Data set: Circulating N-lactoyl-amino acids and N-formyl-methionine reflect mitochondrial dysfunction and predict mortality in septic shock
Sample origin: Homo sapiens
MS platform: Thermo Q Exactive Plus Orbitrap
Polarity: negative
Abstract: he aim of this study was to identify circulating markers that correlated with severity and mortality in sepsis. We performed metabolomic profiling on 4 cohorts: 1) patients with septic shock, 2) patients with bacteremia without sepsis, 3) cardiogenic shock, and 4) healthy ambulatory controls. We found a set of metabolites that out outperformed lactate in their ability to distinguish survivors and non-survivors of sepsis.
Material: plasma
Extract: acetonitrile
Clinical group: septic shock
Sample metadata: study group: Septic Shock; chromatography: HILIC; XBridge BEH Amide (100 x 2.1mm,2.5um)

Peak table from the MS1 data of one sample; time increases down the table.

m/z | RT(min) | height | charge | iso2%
715.837 | 5.54 | 9.5e4 | - | -
375.008 | 5.54 | 9.3e4 | - | -
421.907 | 5.54 | 9.0e4 | - | -
481.928 | 5.54 | 9.0e4 | - | -
778.888 | 5.54 | 8.4e4 | - | -
285.086 | 5.54 | 8.1e4 | - | -
122.960 | 5.54 | 7.9e4 | - | -
466.984 | 5.54 | 5.3e4 | - | -
263.095 | 5.56 | 4.0e5 | - | -
219.038 | 5.56 | 3.3e5 | - | -
157.003 | 5.56 | 2.8e5 | - | -
620.870 | 5.56 | 2.1e5 | - | -
424.917 | 5.56 | 2.1e5 | - | -
326.940 | 5.56 | 2.1e5 | - | -
456.030 | 5.56 | 1.6e5 | - | -
119.045 | 5.56 | 1.5e5 | - | -
144.007 | 5.56 | 1.3e5 | - | -
89.038 | 5.56 | 1.3e5 | - | -
367.966 | 5.56 | 1.1e5 | - | -
582.914 | 5.56 | 1.1e5 | - | -
323.929 | 5.56 | 1.1e5 | - | -
522.893 | 5.56 | 1.1e5 | - | -
222.048 | 5.56 | 1.1e5 | - | -
369.007 | 5.56 | 8.9e4 | - | -
328.900 | 5.56 | 7.2e4 | - | -
102.038 | 5.56 | 6.7e4 | - | -
382.956 | 5.56 | 5.0e4 | - | -
257.066 | 5.58 | 6.8e5 | - | -
423.993 | 5.58 | 6.6e5 | - | -
326.016 | 5.58 | 5.6e5 | - | -
157.001 | 5.58 | 3.5e5 | - | -
168.078 | 5.58 | 3.0e5 | - | -
168.018 | 5.58 | 3.0e5 | - | -
265.995 | 5.58 | 2.7e5 | - | -
521.970 | 5.58 | 2.6e5 | - | -
264.064 | 5.58 | 1.9e5 | - | -
363.972 | 5.58 | 1.9e5 | - | -
211.024 | 5.58 | 1.4e5 | - | -
425.991 | 5.58 | 1.3e5 | - | -
427.012 | 5.58 | 1.3e5 | - | -
329.035 | 5.58 | 1.2e5 | - | -
619.947 | 5.58 | 1.2e5 | - | -
214.023 | 5.58 | 9.4e4 | - | -
230.019 | 5.58 | 8.7e4 | - | -
523.968 | 5.58 | 8.2e4 | - | -
141.019 | 5.58 | 8.2e4 | - | -
157.013 | 5.60 | 4.1e5 | - | -
166.087 | 5.60 | 2.8e5 | - | -
266.055 | 5.60 | 1.5e5 | - | -
644.800 | 5.60 | 9.0e4 | - | -
90.010 | 5.60 | 6.2e4 | - | -
201.124 | 5.61 | 5.6e5 | - | -
271.070 | 5.61 | 3.7e5 | - | -
238.093 | 5.61 | 2.8e5 | - | -
95.014 | 5.61 | 2.0e5 | - | -
310.126 | 5.61 | 2.0e5 | - | -
311.098 | 5.61 | 1.9e5 | - | -
244.113 | 5.61 | 1.4e5 | - | -
316.146 | 5.61 | 1.1e5 | - | -
157.016 | 5.61 | 9.5e4 | - | -
217.012 | 5.61 | 5.4e4 | - | -
123.009 | 5.61 | 5.4e4 | - | -
181.986 | 5.61 | 5.0e4 | - | -
277.134 | 5.63 | 6.7e5 | - | -
179.038 | 5.63 | 6.5e5 | - | -
181.072 | 5.63 | 5.2e5 | - | -
268.104 | 5.63 | 4.9e5 | - | -
115.051 | 5.63 | 3.8e5 | - | -
350.869 | 5.63 | 2.4e5 | - | -
274.124 | 5.63 | 2.4e5 | - | -
116.978 | 5.63 | 2.1e5 | - | -
99.009 | 5.63 | 1.9e5 | - | -
286.060 | 5.63 | 1.7e5 | - | -
205.083 | 5.63 | 1.7e5 | - | -
221.031 | 5.63 | 1.5e5 | - | -
448.846 | 5.63 | 1.1e5 | - | -
157.123 | 5.63 | 9.9e4 | - | -
215.015 | 5.63 | 9.3e4 | - | -
292.081 | 5.63 | 9.1e4 | - | -
394.859 | 5.63 | 9.1e4 | - | -
228.082 | 5.63 | 8.0e4 | - | -
144.067 | 5.63 | 7.1e4 | - | -
223.082 | 5.63 | 6.6e4 | - | -
97.965 | 5.63 | 5.8e4 | - | -
134.036 | 5.63 | 5.1e4 | - | -
120.038 | 5.63 | 5.0e4 | - | -
135.045 | 5.63 | 3.8e4 | - | -
199.001 | 5.65 | 6.6e5 | - | -
269.088 | 5.65 | 5.1e5 | - | -
327.152 | 5.65 | 4.7e5 | - | -
252.893 | 5.65 | 4.3e5 | - | -
318.096 | 5.65 | 3.7e5 | - | -
212.160 | 5.65 | 3.1e5 | - | -
193.035 | 5.65 | 2.8e5 | - | -
91.030 | 5.65 | 2.0e5 | - | -
353.157 | 5.65 | 1.2e5 | - | -
296.883 | 5.65 | 9.8e4 | - | -
87.020 | 5.65 | 7.0e4 | - | -
432.815 | 5.65 | 6.5e4 | - | -
171.139 | 5.65 | 5.4e4 | - | -
157.062 | 5.65 | 4.4e4 | - | -
117.019 | 5.67 | 7.1e5 | - | -
94.981 | 5.67 | 4.8e5 | - | -
116.960 | 5.67 | 3.8e5 | - | -
236.861 | 5.67 | 3.1e5 | - | -
105.019 | 5.67 | 2.8e5 | - | -
160.949 | 5.67 | 2.4e5 | - | -
203.104 | 5.67 | 2.4e5 | - | -
72.993 | 5.67 | 2.2e5 | - | -
334.838 | 5.67 | 1.7e5 | - | -
95.986 | 5.67 | 1.6e5 | - | -
196.926 | 5.67 | 1.5e5 | - | -
129.019 | 5.67 | 1.3e5 | - | -
72.970 | 5.67 | 1.1e5 | - | -
254.891 | 5.67 | 9.7e4 | - | -
147.030 | 5.67 | 9.6e4 | - | -
182.032 | 5.69 | 7.8e5 | - | -
215.033 | 5.69 | 3.0e5 | - | -
367.105 | 5.69 | 2.9e5 | - | -
191.056 | 5.69 | 2.7e5 | - | -
392.937 | 5.69 | 1.6e5 | - | -
221.053 | 5.69 | 1.5e5 | - | -
112.040 | 5.69 | 9.9e4 | - | -
139.026 | 5.69 | 8.9e4 | - | -
142.051 | 5.69 | 5.3e4 | - | -
110.025 | 5.69 | 4.8e4 | - | -
179.038 | 5.71 | 5.9e5 | - | -
196.983 | 5.71 | 5.7e5 | - | -
336.971 | 5.71 | 5.4e5 | - | -
590.967 | 5.73 | 6.9e5 | - | -
672.970 | 5.73 | 6.9e5 | - | -
171.028 | 5.73 | 5.6e5 | - | -
282.057 | 5.73 | 5.2e5 | - | -
170.043 | 5.73 | 4.6e5 | - | -
364.060 | 5.73 | 4.1e5 | - | -
524.995 | 5.73 | 4.0e5 | - | -
446.063 | 5.73 | 3.6e5 | - | -
664.984 | 5.73 | 2.4e5 | - | -
291.058 | 5.73 | 2.4e5 | - | -
528.066 | 5.73 | 2.2e5 | - | -
566.043 | 5.75 | 5.4e5 | - | -
223.029 | 5.75 | 4.3e5 | - | -
648.047 | 5.75 | 4.0e5 | - | -
754.974 | 5.75 | 3.4e5 | - | -
198.027 | 5.75 | 3.0e5 | - | -
255.056 | 5.75 | 2.3e5 | - | -
360.027 | 5.75 | 1.8e5 | - | -
116.024 | 5.75 | 1.6e5 | - | -
114.020 | 5.75 | 1.5e5 | - | -
650.053 | 5.77 | 6.9e5 | - | -
732.056 | 5.77 | 5.7e5 | - | -
223.129 | 5.77 | 4.0e5 | - | -
429.024 | 5.77 | 2.5e5 | - | -
732.017 | 5.77 | 2.0e5 | - | -
840.968 | 5.77 | 1.8e5 | - | -
150.056 | 5.77 | 1.3e5 | - | -
116.972 | 5.79 | 7.6e5 | - | -
717.043 | 5.79 | 6.1e5 | - | -
698.999 | 5.79 | 1.5e5 | - | -
903.506 | 5.79 | 1.5e5 | - | -
141.005 | 5.81 | 6.9e5 | - | -
768.020 | 5.81 | 4.1e5 | 2 | -
891.024 | 5.81 | 3.8e5 | - | -
809.021 | 5.81 | 3.7e5 | - | -
944.006 | 5.81 | 3.6e5 | - | -
97.027 | 5.81 | 2.6e5 | - | -
962.050 | 5.81 | 2.2e5 | - | -
616.019 | 5.81 | 2.1e5 | - | -
705.984 | 5.81 | 1.7e5 | - | -
304.964 | 5.81 | 1.7e5 | - | -
125.993 | 5.81 | 1.5e5 | - | -
73.002 | 5.81 | 1.4e5 | - | -
123.956 | 5.81 | 1.3e5 | - | -
822.006 | 5.83 | 6.2e5 | - | -
534.017 | 5.83 | 5.3e5 | - | -
537.016 | 5.83 | 5.2e5 | - | -
469.064 | 5.83 | 5.0e5 | - | -
469.057 | 5.83 | 4.0e5 | - | -
850.023 | 5.83 | 3.8e5 | - | -
76.257 | 5.83 | 3.6e5 | - | -
686.018 | 5.83 | 3.4e5 | - | -
650.013 | 5.83 | 3.0e5 | - | -
362.981 | 5.83 | 2.5e5 | - | -
836.976 | 5.83 | 2.1e5 | - | -
82.114 | 5.83 | 1.6e5 | - | -
444.984 | 5.83 | 1.3e5 | - | -
88.563 | 5.83 | 1.2e5 | - | -
862.003 | 5.85 | 6.1e5 | - | -
121.044 | 5.85 | 5.1e5 | - | -
483.133 | 5.85 | 5.1e5 | - | -
727.019 | 5.85 | 5.0e5 | - | -
387.280 | 5.85 | 4.0e5 | - | -
780.503 | 5.85 | 3.9e5 | - | -
79.451 | 5.85 | 3.9e5 | - | -
117.019 | 5.85 | 3.8e5 | - | -
619.019 | 5.85 | 3.6e5 | - | -
387.060 | 5.85 | 3.5e5 | - | -
367.105 | 5.85 | 3.1e5 | - | -
280.979 | 5.85 | 2.9e5 | - | -
386.993 | 5.85 | 2.8e5 | - | -
